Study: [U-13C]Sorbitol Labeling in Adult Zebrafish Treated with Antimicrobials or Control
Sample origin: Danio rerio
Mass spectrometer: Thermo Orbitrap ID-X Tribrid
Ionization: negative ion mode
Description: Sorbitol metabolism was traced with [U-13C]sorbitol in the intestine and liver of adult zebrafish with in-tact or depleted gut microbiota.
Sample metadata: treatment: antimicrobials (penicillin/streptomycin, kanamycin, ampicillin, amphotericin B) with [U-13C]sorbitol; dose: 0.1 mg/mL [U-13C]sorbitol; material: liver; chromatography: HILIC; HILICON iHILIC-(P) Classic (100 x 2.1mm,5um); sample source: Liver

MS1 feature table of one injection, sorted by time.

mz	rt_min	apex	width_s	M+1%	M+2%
68.996	5.10	3.0e4	15	-	-
119.947	5.10	9.7e3	11	-	-
212.090	5.10	5.6e3	10	-	-
136.892	5.10	4.3e3	18	-	-
101.025	5.10	3.7e3	8	-	-
146.969	5.10	3.0e3	10	-	-
123.902	5.11	3.9e4	10	-	-
114.936	5.12	8.5e3	5	-	-
141.020	5.13	8.1e3	50	-	-
156.003	5.14	2.4e3	12	-	-
283.078	5.15	5.4e3	15	13	-
173.423	5.15	3.0e3	9	-	-
212.092	5.15	2.4e3	6	-	-
151.040	5.16	4.7e3	9	-	-
156.998	5.16	3.2e3	6	-	-
98.025	5.16	2.8e3	7	-	-
101.061	5.18	5.8e3	5	-	-
96.970	5.18	3.5e3	5	-	-
116.972	5.18	2.9e3	5	-	-
110.025	5.18	2.6e3	22	-	-
99.008	5.18	2.4e3	3	-	-
88.004	5.19	3.3e3	7	-	-
141.020	5.20	9.4e3	16	-	-
146.969	5.20	4.3e3	22	-	-
122.025	5.20	3.1e3	12	-	-
138.020	5.20	2.8e3	19	-	-
156.998	5.22	2.9e3	5	-	-
223.020	5.22	2.7e3	16	-	-
119.947	5.23	9.2e3	5	-	-
141.022	5.24	2.5e3	5	-	-
117.020	5.26	2.8e3	7	-	-
146.970	5.26	2.5e3	6	-	-
116.935	5.27	3.5e3	15	-	-
135.045	5.27	2.6e3	19	-	-
143.991	5.28	4.4e3	15	-	-
207.087	5.28	3.4e3	7	-	-
102.056	5.28	2.6e3	13	-	-
99.009	5.29	2.9e3	10	-	-
109.041	5.29	2.5e3	12	-	-
201.025	5.30	5.5e3	16	-	-
